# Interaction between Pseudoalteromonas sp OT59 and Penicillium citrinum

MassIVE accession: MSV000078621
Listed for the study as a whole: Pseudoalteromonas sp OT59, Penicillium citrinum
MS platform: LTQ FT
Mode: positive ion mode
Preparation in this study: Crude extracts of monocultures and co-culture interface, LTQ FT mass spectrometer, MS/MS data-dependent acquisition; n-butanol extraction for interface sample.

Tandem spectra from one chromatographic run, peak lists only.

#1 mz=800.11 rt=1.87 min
mz:734.1871 int:100
mz:732.1925 int:93
mz:710.2949 int:85
mz:754.1981 int:70
mz:739.1965 int:45
mz:733.1683 int:32
mz:782.1599 int:28
mz:711.3145 int:25
mz:740.2071 int:20
mz:717.2175 int:20
mz:776.1777 int:20
mz:735.2745 int:18
mz:755.2250 int:17
mz:781.1302 int:17
mz:768.5803 int:11
mz:776.8250 int:11
mz:738.1884 int:9
mz:745.2803 int:9

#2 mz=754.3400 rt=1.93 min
mz:694.1389 int:100
mz:552.1427 int:92
mz:634.1411 int:73
mz:693.2336 int:20
mz:574.1581 int:19
mz:497.1258 int:15
mz:734.1702 int:9
mz:530.1847 int:5
mz:612.1483 int:5
mz:535.1615 int:4
mz:672.2617 int:3
mz:695.1989 int:2
mz:633.3678 int:2
mz:553.1135 int:2
mz:692.2228 int:2
mz:519.1372 int:2
mz:635.1818 int:2
mz:565.0519 int:1

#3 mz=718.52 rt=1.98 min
mz:657.1802 int:100
mz:690.1507 int:53
mz:689.2361 int:44
mz:537.2032 int:43
mz:658.1911 int:32
mz:694.1776 int:31
mz:597.1988 int:22
mz:463.1830 int:21
mz:684.1368 int:20
mz:540.1301 int:17
mz:700.1687 int:16
mz:635.1613 int:14
mz:536.1872 int:13
mz:691.2680 int:13
mz:680.6852 int:13
mz:685.4102 int:11
mz:531.2495 int:11
mz:607.2365 int:11

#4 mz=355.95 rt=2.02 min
mz:317.1465 int:100
mz:335.3620 int:90
mz:303.0431 int:32
mz:284.7736 int:23
mz:338.0227 int:18
mz:342.3425 int:17
mz:347.3380 int:17
mz:318.0455 int:17
mz:278.0918 int:16
mz:343.9943 int:15
mz:326.2451 int:15
mz:304.2271 int:15
mz:327.0498 int:14
mz:266.9087 int:13
mz:172.8723 int:12
mz:336.9243 int:12
mz:296.0132 int:12
mz:194.8593 int:11

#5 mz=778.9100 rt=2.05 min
mz:710.2273 int:100
mz:711.2117 int:21
mz:733.2204 int:20
mz:722.2455 int:12
mz:734.0911 int:11
mz:718.0547 int:7
mz:722.9719 int:5
mz:712.3884 int:3
mz:717.1579 int:2
mz:719.2441 int:2
mz:551.2272 int:1
mz:735.1501 int:1
mz:507.2709 int:1
mz:760.2156 int:1
mz:696.1005 int:1
mz:636.1935 int:1
mz:746.1332 int:1

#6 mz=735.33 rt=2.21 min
mz:706.1914 int:100
mz:707.2078 int:31
mz:674.1871 int:31
mz:659.2072 int:26
mz:675.1685 int:10
mz:656.1694 int:10
mz:716.1374 int:9
mz:554.2061 int:8
mz:660.1872 int:8
mz:708.1955 int:8
mz:657.1944 int:6
mz:553.1843 int:4
mz:677.1613 int:4
mz:631.1222 int:4
mz:717.1552 int:3
mz:590.1553 int:3
mz:649.2007 int:3
mz:552.1901 int:3

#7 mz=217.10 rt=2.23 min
mz:198.8648 int:100
mz:154.8660 int:71
mz:173.0212 int:49
mz:199.9475 int:34
mz:169.9681 int:33
mz:197.9950 int:31
mz:184.0116 int:18
mz:184.8722 int:13
mz:188.8122 int:13
mz:129.8599 int:10
mz:128.8504 int:10
mz:156.9928 int:9
mz:186.8776 int:9
mz:155.8549 int:8
mz:142.8713 int:8
mz:161.1128 int:7
mz:175.0448 int:7
mz:163.0414 int:6

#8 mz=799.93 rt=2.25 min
mz:732.1754 int:100
mz:710.2080 int:86
mz:734.1787 int:67
mz:754.1221 int:62
mz:739.1017 int:51
mz:776.2065 int:28
mz:711.2695 int:27
mz:782.1311 int:26
mz:733.2835 int:26
mz:740.1306 int:18
mz:717.1941 int:16
mz:755.1872 int:16
mz:768.4217 int:15
mz:735.2099 int:15
mz:781.1260 int:14
mz:657.2841 int:11
mz:776.8491 int:9
mz:738.2441 int:9

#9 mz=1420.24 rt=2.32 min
mz:710.2243 int:100
mz:732.1561 int:33
mz:711.2294 int:10
mz:650.1934 int:6
mz:734.1797 int:5
mz:733.1890 int:4
mz:552.1458 int:3
mz:590.1999 int:3
mz:530.1587 int:3
mz:497.1302 int:1
mz:1361.3379 int:1

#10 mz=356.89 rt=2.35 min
mz:317.0941 int:100
mz:327.9121 int:98
mz:347.2910 int:63
mz:317.8713 int:60
mz:326.8664 int:28
mz:303.1246 int:27
mz:303.8856 int:26
mz:172.8820 int:25
mz:326.2044 int:23
mz:345.0275 int:21
mz:336.1683 int:20
mz:286.9996 int:20
mz:344.0085 int:19
mz:298.7122 int:19
mz:194.8996 int:15
mz:338.0343 int:14
mz:278.0280 int:10
mz:144.8819 int:10

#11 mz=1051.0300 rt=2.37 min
mz:707.2609 int:100
mz:688.1974 int:29
mz:726.2235 int:24
mz:707.9150 int:13
mz:689.2864 int:5
mz:727.2222 int:3

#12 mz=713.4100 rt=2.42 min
mz:652.1991 int:100
mz:653.2019 int:19
mz:651.2519 int:12
mz:592.2445 int:10
mz:650.2142 int:6
mz:694.1732 int:5
mz:635.1784 int:5
mz:540.1719 int:3
mz:591.2277 int:3
mz:684.2029 int:3
mz:654.2369 int:2
mz:593.2507 int:2
mz:590.2456 int:2
mz:575.2147 int:1
mz:609.1857 int:1
mz:695.1790 int:1
mz:634.2392 int:1
mz:557.2155 int:1

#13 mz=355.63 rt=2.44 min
mz:317.0895 int:100
mz:284.8005 int:63
mz:335.2840 int:53
mz:266.8669 int:39
mz:303.0391 int:32
mz:336.7442 int:23
mz:318.0212 int:21
mz:337.9386 int:19
mz:304.0138 int:17
mz:326.9036 int:15
mz:345.0998 int:15
mz:277.9789 int:14
mz:347.0960 int:14
mz:172.8649 int:13
mz:342.4063 int:12
mz:326.1199 int:12
mz:286.8905 int:11
mz:338.9480 int:11

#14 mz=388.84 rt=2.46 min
mz:359.1372 int:100
mz:379.1079 int:52
mz:359.6508 int:18
mz:371.0642 int:17
mz:372.1354 int:7
mz:348.0083 int:7
mz:360.9886 int:4
mz:318.1613 int:4
mz:370.1913 int:4
mz:349.2573 int:3
mz:373.2133 int:3
mz:305.2250 int:3
mz:345.9034 int:2
mz:367.7357 int:2
mz:360.2910 int:2
mz:337.4076 int:2
mz:325.9697 int:2
mz:248.9487 int:2

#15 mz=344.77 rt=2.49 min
mz:327.0018 int:100
mz:326.0869 int:45
mz:285.1693 int:40
mz:213.9299 int:28
mz:244.9067 int:26
mz:302.0052 int:20
mz:172.8722 int:17
mz:230.0702 int:15
mz:187.9553 int:15
mz:130.9541 int:15
mz:301.0958 int:14
mz:327.9655 int:11
mz:273.0837 int:9
mz:324.1911 int:9
mz:286.7683 int:9
mz:303.2128 int:8
mz:126.9335 int:7
mz:317.2078 int:6

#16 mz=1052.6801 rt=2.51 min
mz:707.7729 int:100
mz:707.2377 int:54
mz:688.2062 int:25
mz:726.1487 int:20
mz:708.4246 int:17
mz:689.1906 int:13
mz:727.2680 int:10
mz:728.3450 int:2
mz:690.3895 int:2

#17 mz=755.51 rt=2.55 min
mz:694.1318 int:100
mz:634.1308 int:62
mz:552.1779 int:59
mz:574.1763 int:13
mz:695.0988 int:9
mz:497.1562 int:8
mz:553.1679 int:7
mz:635.1146 int:6
mz:612.1350 int:4
mz:734.1328 int:3
mz:535.1663 int:3
mz:530.1968 int:2
mz:672.1411 int:2
mz:575.2521 int:2
mz:519.1387 int:1

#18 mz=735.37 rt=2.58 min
mz:706.2158 int:100
mz:707.2254 int:35
mz:674.1586 int:31
mz:659.1621 int:26
mz:656.1694 int:10
mz:675.1647 int:10
mz:716.1998 int:9
mz:554.1846 int:9
mz:660.1610 int:9
mz:708.2133 int:8
mz:657.1686 int:6
mz:553.2017 int:4
mz:677.1593 int:4
mz:631.1641 int:4
mz:690.2061 int:4
mz:717.2100 int:4
mz:552.2177 int:4
mz:649.2060 int:3

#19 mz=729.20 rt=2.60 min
mz:668.1514 int:100
mz:669.1996 int:21
mz:608.1865 int:15
mz:710.1691 int:8
mz:667.1912 int:7
mz:609.1410 int:5
mz:666.1649 int:4
mz:638.2582 int:4
mz:670.2191 int:3
mz:607.1566 int:3
mz:573.2444 int:3
mz:664.1578 int:2
mz:610.1213 int:2
mz:706.1791 int:2
mz:548.1956 int:2
mz:699.4764 int:2
mz:651.2432 int:2
mz:590.2577 int:2

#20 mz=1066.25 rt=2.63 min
mz:710.2057 int:100
mz:711.2620 int:19
mz:720.5291 int:8
mz:721.2295 int:5
mz:732.2357 int:4

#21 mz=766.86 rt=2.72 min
mz:706.2264 int:100
mz:650.1865 int:58
mz:590.2598 int:12
mz:748.3739 int:8
mz:646.3258 int:6
mz:707.3167 int:4
mz:733.5047 int:3
mz:738.2710 int:3
mz:635.2192 int:2
mz:689.2964 int:2
mz:651.3059 int:2
mz:736.2351 int:2
mz:633.2092 int:2
mz:705.3616 int:2
mz:607.3245 int:2
mz:663.2651 int:2
mz:530.3181 int:1
mz:547.2192 int:1

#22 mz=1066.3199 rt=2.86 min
mz:710.2825 int:100
mz:711.3428 int:29
mz:552.4545 int:1
mz:732.3636 int:1

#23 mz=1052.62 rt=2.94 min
mz:707.8268 int:100
mz:707.2532 int:39
mz:688.3116 int:17
mz:726.2587 int:16
mz:689.2991 int:11
mz:727.2167 int:6
mz:709.1252 int:2

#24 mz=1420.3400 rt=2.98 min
mz:710.2133 int:100
mz:732.1768 int:33
mz:711.2215 int:12
mz:734.1805 int:12
mz:650.2286 int:5
mz:733.2074 int:5
mz:552.1507 int:3
mz:590.2187 int:3
mz:530.2074 int:3
mz:1361.3323 int:2
mz:497.1373 int:2

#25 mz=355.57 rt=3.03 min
mz:284.7724 int:100
mz:316.9987 int:71
mz:335.1950 int:65
mz:266.9245 int:52
mz:303.0031 int:28
mz:317.9899 int:26
mz:336.9157 int:25
mz:326.1236 int:21
mz:278.2347 int:16
mz:347.2868 int:16
mz:285.8252 int:13
mz:304.2297 int:13
mz:344.0420 int:12
mz:338.8084 int:12
mz:327.0031 int:11
mz:172.9256 int:10
mz:338.0275 int:8
mz:194.8661 int:8

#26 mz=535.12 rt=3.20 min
mz:475.1578 int:100
mz:474.1691 int:82
mz:517.1613 int:56
mz:518.1632 int:47
mz:516.1094 int:30
mz:476.2264 int:24
mz:493.1969 int:22
mz:492.1903 int:21
mz:519.2708 int:20
mz:423.1666 int:15
mz:506.1913 int:12
mz:491.2018 int:12
mz:432.1518 int:12
mz:457.1909 int:11
mz:477.2632 int:11
mz:448.1735 int:11
mz:458.1489 int:11
mz:421.1558 int:10

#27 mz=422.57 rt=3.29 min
mz:321.1289 int:100
mz:363.1868 int:39
mz:406.1182 int:38
mz:405.0508 int:37
mz:393.9466 int:32
mz:376.1630 int:31
mz:270.9575 int:29
mz:362.0716 int:23
mz:404.1634 int:21
mz:379.0135 int:19
mz:389.2014 int:18
mz:403.0646 int:16
mz:326.0019 int:15
mz:391.3109 int:15
mz:295.1175 int:14
mz:320.2417 int:14
mz:249.9313 int:14
mz:311.0298 int:11

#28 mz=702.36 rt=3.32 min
mz:530.1121 int:100
mz:684.1774 int:66
mz:642.1843 int:32
mz:358.0552 int:29
mz:660.2659 int:19
mz:459.1426 int:11
mz:345.0732 int:11
mz:624.3563 int:9
mz:419.1888 int:9
mz:572.2615 int:8
mz:285.0955 int:8
mz:473.2372 int:8
mz:416.1177 int:7
mz:512.2459 int:7
mz:685.2066 int:6
mz:531.1229 int:5
mz:574.2237 int:5
mz:547.2541 int:5

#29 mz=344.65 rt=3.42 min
mz:327.0680 int:100
mz:326.1058 int:47
mz:285.0638 int:30
mz:213.9133 int:27
mz:172.9487 int:25
mz:245.0374 int:23
mz:130.9202 int:20
mz:303.0453 int:15
mz:112.8568 int:11
mz:187.9178 int:11
mz:302.0318 int:7
mz:300.9179 int:7
mz:295.3032 int:7
mz:229.9769 int:7
mz:286.0447 int:6
mz:327.9415 int:6
mz:268.1282 int:6
mz:287.0638 int:6

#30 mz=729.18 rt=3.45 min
mz:668.1729 int:100
mz:669.1631 int:18
mz:608.1563 int:12
mz:667.2299 int:9
mz:710.1789 int:7
mz:609.1164 int:5
mz:666.1494 int:4
mz:638.1397 int:3
mz:651.1528 int:3
mz:670.1771 int:3
mz:573.1424 int:2
mz:607.1603 int:2
mz:548.1342 int:2
mz:664.2766 int:2
mz:610.1794 int:2
mz:606.1149 int:2
mz:711.1802 int:1
mz:590.2501 int:1

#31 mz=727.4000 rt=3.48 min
mz:666.1773 int:100
mz:667.1846 int:26
mz:606.1814 int:15
mz:607.1660 int:8
mz:668.1728 int:5
mz:636.1056 int:5
mz:571.1415 int:3
mz:708.2191 int:3
mz:665.2402 int:3
mz:608.1880 int:3
mz:649.1623 int:2
mz:546.1797 int:2
mz:588.2251 int:2
mz:554.1218 int:2
mz:547.1724 int:2
mz:535.1337 int:2
mz:664.2380 int:2
mz:589.2352 int:1

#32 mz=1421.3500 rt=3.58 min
mz:710.2475 int:100
mz:732.1682 int:33
mz:711.2455 int:23
mz:734.1709 int:19
mz:733.2250 int:8
mz:650.2191 int:4
mz:552.2172 int:3
mz:590.2465 int:3
mz:530.2115 int:3
mz:497.1447 int:1
mz:651.2501 int:1
mz:712.3456 int:1
mz:735.1392 int:1
mz:1397.0350 int:1

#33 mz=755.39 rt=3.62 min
mz:694.1061 int:100
mz:634.1577 int:65
mz:552.1835 int:65
mz:574.1589 int:14
mz:695.1015 int:11
mz:553.1712 int:9
mz:497.1374 int:9
mz:635.1083 int:9
mz:734.1810 int:5
mz:612.1648 int:4
mz:535.1536 int:3
mz:575.1436 int:2
mz:530.2133 int:2
mz:672.1490 int:2
mz:519.1275 int:2
mz:498.1180 int:2
mz:565.1587 int:1

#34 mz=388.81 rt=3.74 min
mz:378.6586 int:100
mz:359.2033 int:76
mz:371.1022 int:9
mz:379.4194 int:9
mz:357.6681 int:7
mz:372.1483 int:4
mz:318.1653 int:4
mz:361.3116 int:3
mz:348.7846 int:2
mz:346.0966 int:2
mz:349.9656 int:2
mz:334.9049 int:2
mz:349.4309 int:1
mz:360.0941 int:1
mz:277.1233 int:1
mz:333.0016 int:1
mz:331.1854 int:1
mz:344.8235 int:1

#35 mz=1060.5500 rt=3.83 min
mz:711.2715 int:100
mz:710.3016 int:86
mz:712.3162 int:38
mz:715.3636 int:3
mz:714.8182 int:2

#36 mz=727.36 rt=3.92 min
mz:666.1946 int:100
mz:667.1876 int:23
mz:606.1873 int:14
mz:607.1877 int:8
mz:668.1534 int:5
mz:636.1084 int:4
mz:571.1299 int:4
mz:665.2280 int:3
mz:708.1507 int:3
mz:649.1439 int:3
mz:608.1775 int:2
mz:546.1493 int:2
mz:664.2513 int:2
mz:535.1583 int:2
mz:588.2065 int:2
mz:554.1363 int:2
mz:322.0076 int:1
mz:589.2006 int:1

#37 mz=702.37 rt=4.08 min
mz:530.1462 int:100
mz:684.1997 int:53
mz:357.9905 int:28
mz:642.2244 int:25
mz:345.0912 int:12
mz:660.2783 int:12
mz:572.1105 int:10
mz:624.1835 int:9
mz:459.1290 int:8
mz:512.1191 int:8
mz:416.2693 int:6
mz:488.1194 int:6
mz:402.1561 int:5
mz:473.1019 int:5
mz:285.0150 int:5
mz:667.2905 int:5
mz:470.1716 int:4
mz:574.1376 int:4

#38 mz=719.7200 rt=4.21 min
mz:690.0474 int:100
mz:694.1573 int:97
mz:689.2346 int:86
mz:540.1045 int:48
mz:684.1671 int:47
mz:658.2231 int:30
mz:463.1628 int:25
mz:667.1419 int:24
mz:607.1169 int:23
mz:695.1610 int:23
mz:680.5087 int:22
mz:635.1831 int:20
mz:681.3232 int:19
mz:691.2209 int:18
mz:666.1687 int:17
mz:700.1887 int:17
mz:546.1877 int:16
mz:606.1168 int:15

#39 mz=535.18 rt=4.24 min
mz:475.1156 int:100
mz:474.1329 int:90
mz:518.2566 int:79
mz:517.1736 int:71
mz:516.1489 int:69
mz:476.1731 int:38
mz:492.1588 int:31
mz:519.2433 int:30
mz:493.1443 int:28
mz:421.1485 int:23
mz:423.1640 int:22
mz:507.2362 int:21
mz:506.1841 int:19
mz:491.1885 int:17
mz:480.2093 int:17
mz:477.1403 int:16
mz:438.1494 int:14
mz:435.1027 int:14

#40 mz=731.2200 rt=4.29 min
mz:552.1655 int:100
mz:530.2036 int:30
mz:672.1447 int:27
mz:497.1375 int:27
mz:590.1749 int:16
mz:612.1467 int:9
mz:535.1164 int:6
mz:650.2103 int:5
mz:480.1091 int:2
mz:442.0610 int:2
mz:513.1478 int:2
mz:328.0096 int:2
mz:440.1231 int:1
mz:570.1614 int:1
mz:383.0544 int:1
mz:423.1805 int:1
mz:487.1564 int:1

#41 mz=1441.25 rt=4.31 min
mz:732.1631 int:100
mz:754.1136 int:95
mz:710.2780 int:52
mz:752.2057 int:32
mz:552.2418 int:26
mz:530.2812 int:8
mz:497.2222 int:8
mz:694.1926 int:7
mz:634.2423 int:6
mz:590.2783 int:6
mz:727.2762 int:4
mz:672.1955 int:4
mz:650.2358 int:3
mz:711.3243 int:2
mz:750.2198 int:2
mz:753.3589 int:2
mz:726.3155 int:1

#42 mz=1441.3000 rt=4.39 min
mz:732.1667 int:100
mz:754.1215 int:88
mz:752.2394 int:52
mz:710.3035 int:46
mz:552.2338 int:23
mz:530.2319 int:10
mz:497.1573 int:9
mz:694.2065 int:5
mz:650.2659 int:5
mz:634.2542 int:5
mz:711.3503 int:4
mz:753.2993 int:4
mz:590.3110 int:3
mz:672.1846 int:3
mz:728.3196 int:2
mz:726.2274 int:2
mz:612.2654 int:2
mz:751.1846 int:2

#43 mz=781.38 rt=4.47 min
mz:710.2299 int:100
mz:711.2191 int:20
mz:734.2516 int:4
mz:722.0828 int:4
mz:762.1838 int:3
mz:763.9588 int:3
mz:763.0000 int:3
mz:720.2411 int:3
mz:724.3192 int:2
mz:733.2699 int:2
mz:736.2657 int:1
mz:721.2349 int:1
mz:580.2709 int:1
mz:650.1919 int:1
mz:662.0805 int:1
mz:735.2082 int:1
mz:770.2628 int:1
mz:552.4297 int:1

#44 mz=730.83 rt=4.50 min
mz:669.1617 int:100
mz:670.1725 int:45
mz:710.2012 int:34
mz:688.2052 int:21
mz:672.1586 int:20
mz:712.2516 int:19
mz:664.2269 int:19
mz:558.0636 int:17
mz:668.2352 int:13
mz:711.2028 int:12
mz:610.1415 int:12
mz:706.1721 int:11
mz:609.1706 int:10
mz:667.1475 int:8
mz:665.2249 int:7
mz:552.0384 int:7
mz:699.4170 int:7
mz:550.1365 int:6

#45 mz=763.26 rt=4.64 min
mz:703.0771 int:100
mz:735.1358 int:53
mz:648.0466 int:43
mz:646.9462 int:43
mz:447.0361 int:29
mz:702.1694 int:23
mz:402.0601 int:15
mz:628.9907 int:15
mz:588.1229 int:12
mz:582.1989 int:12
mz:734.1934 int:11
mz:745.0902 int:11
mz:642.0690 int:10
mz:430.0682 int:10
mz:390.1240 int:9
mz:445.0882 int:8
mz:498.9855 int:8
mz:445.9769 int:7

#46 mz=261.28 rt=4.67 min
mz:243.0762 int:100
mz:243.9719 int:50
mz:208.8642 int:22
mz:230.7486 int:17
mz:217.0252 int:17
mz:204.7583 int:15
mz:187.8580 int:12
mz:222.9431 int:11
mz:209.8276 int:10
mz:156.8042 int:10
mz:242.1019 int:9
mz:188.8657 int:9
mz:232.9762 int:9
mz:229.0823 int:9
mz:203.9457 int:8
mz:135.0202 int:7
mz:230.1361 int:6
mz:246.8671 int:6
